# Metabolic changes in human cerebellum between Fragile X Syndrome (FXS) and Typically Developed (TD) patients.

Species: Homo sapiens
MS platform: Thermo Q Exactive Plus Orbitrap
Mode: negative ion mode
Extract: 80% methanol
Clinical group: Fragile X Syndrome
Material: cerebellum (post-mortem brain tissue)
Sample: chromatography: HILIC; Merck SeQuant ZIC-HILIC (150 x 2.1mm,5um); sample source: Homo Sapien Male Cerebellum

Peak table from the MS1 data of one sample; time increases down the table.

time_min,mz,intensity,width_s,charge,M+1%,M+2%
6.42,74.992,2.0e4,7,-,-,-
6.43,236.004,9.5e4,15,1,12,-
6.43,325.042,4.6e4,9,1,9,-
6.43,286.025,1.9e4,11,-,-,-
6.45,214.021,1.9e5,13,-,-,-
6.45,251.951,7.1e4,12,-,-,-
6.45,152.022,5.2e4,15,-,-,-
6.45,252.950,2.6e4,11,-,-,-
6.45,188.981,2.4e4,9,-,-,-
6.45,109.941,2.2e4,15,-,-,-
6.45,93.000,2.1e4,31,-,-,-
6.45,228.974,2.0e4,11,-,-,-
6.45,152.071,1.9e4,12,-,-,-
6.45,144.066,1.9e4,18,-,-,-
6.47,233.992,3.6e4,10,-,-,-
6.47,268.962,3.4e4,10,-,-,-
6.47,296.074,3.0e4,8,-,-,-
6.47,207.139,2.1e4,32,-,-,-
6.47,262.819,2.0e4,6,-,-,-
6.50,133.991,1.8e5,7,-,-,-
6.50,99.924,9.4e4,12,-,-,-
6.50,118.932,6.0e4,121,-,-,-
6.50,91.029,6.0e4,6,-,-,-
6.50,190.001,4.6e4,10,-,-,-
6.50,97.039,3.2e4,19,-,-,-
6.50,173.056,3.2e4,7,-,-,-
6.50,215.997,3.1e4,10,-,-,-
6.50,303.060,2.4e4,4,-,-,-
6.50,172.006,2.1e4,9,-,-,-
6.50,289.071,2.1e4,7,-,-,-
6.50,138.019,2.0e4,10,-,-,-
6.52,236.870,9.1e4,105,-,-,-
6.52,116.931,7.5e4,18,-,-,-
6.52,100.932,6.4e4,13,-,-,-
6.52,107.049,3.0e4,83,-,-,-
6.52,136.996,2.2e4,31,-,-,-
6.52,235.987,2.1e4,5,-,-,-
6.52,122.032,2.1e4,79,-,-,-
6.55,87.044,1.3e5,58,-,-,-
6.55,75.007,1.1e5,88,-,-,-
